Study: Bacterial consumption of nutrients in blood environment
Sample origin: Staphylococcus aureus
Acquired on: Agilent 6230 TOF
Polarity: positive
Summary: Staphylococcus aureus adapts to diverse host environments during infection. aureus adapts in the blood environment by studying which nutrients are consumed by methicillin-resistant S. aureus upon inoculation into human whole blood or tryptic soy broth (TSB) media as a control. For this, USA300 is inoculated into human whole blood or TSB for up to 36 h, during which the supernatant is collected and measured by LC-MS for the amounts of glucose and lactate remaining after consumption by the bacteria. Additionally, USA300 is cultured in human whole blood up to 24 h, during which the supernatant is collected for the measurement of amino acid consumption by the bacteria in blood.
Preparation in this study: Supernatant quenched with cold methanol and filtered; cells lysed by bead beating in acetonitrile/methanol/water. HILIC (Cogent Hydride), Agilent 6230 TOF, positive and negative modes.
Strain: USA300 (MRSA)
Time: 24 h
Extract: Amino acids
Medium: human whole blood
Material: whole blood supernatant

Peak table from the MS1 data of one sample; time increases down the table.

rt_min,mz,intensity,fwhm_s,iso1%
3.88,69.045,2.0e4,133,-
3.88,413.315,1.4e4,57,-
3.88,235.145,1.1e4,148,-
3.88,169.096,7.9e3,23,-
3.88,441.108,7.5e3,12,-
3.88,497.264,6.7e3,21,-
3.90,162.146,1.5e4,12,-
3.90,401.336,1.1e4,9,-
3.90,490.226,9.7e3,44,-
3.90,478.302,8.2e3,10,-
3.90,423.243,7.0e3,7,-
3.90,542.225,6.7e3,13,-
3.92,559.520,2.9e4,117,-
3.92,407.339,7.0e3,25,-
3.92,386.177,6.8e3,18,-
3.93,749.297,1.2e4,293,-
3.93,318.190,1.0e4,6,-
3.93,825.570,1.0e4,12,63
3.93,400.135,8.6e3,78,-
3.93,838.350,8.1e3,213,-
3.93,636.415,6.8e3,21,-
3.93,62.057,6.5e3,30,-
3.95,181.106,2.3e4,125,-
3.95,263.156,1.1e4,12,-
3.95,481.274,9.7e3,20,-
3.95,794.324,9.1e3,213,-
3.95,318.236,8.2e3,5,-
3.95,356.288,8.2e3,13,-
3.95,441.255,7.7e3,30,-
3.95,280.143,7.5e3,25,-
3.97,164.039,9.4e3,29,-
3.97,125.071,8.2e3,19,-
3.97,250.181,7.7e3,65,-
3.98,300.289,1.4e4,99,-
3.98,539.368,8.5e3,24,-
3.98,717.348,6.6e3,197,-
3.98,140.030,6.6e3,36,-
4.00,295.289,1.1e4,97,-
4.00,400.139,8.8e3,23,-
4.00,296.147,8.6e3,19,-
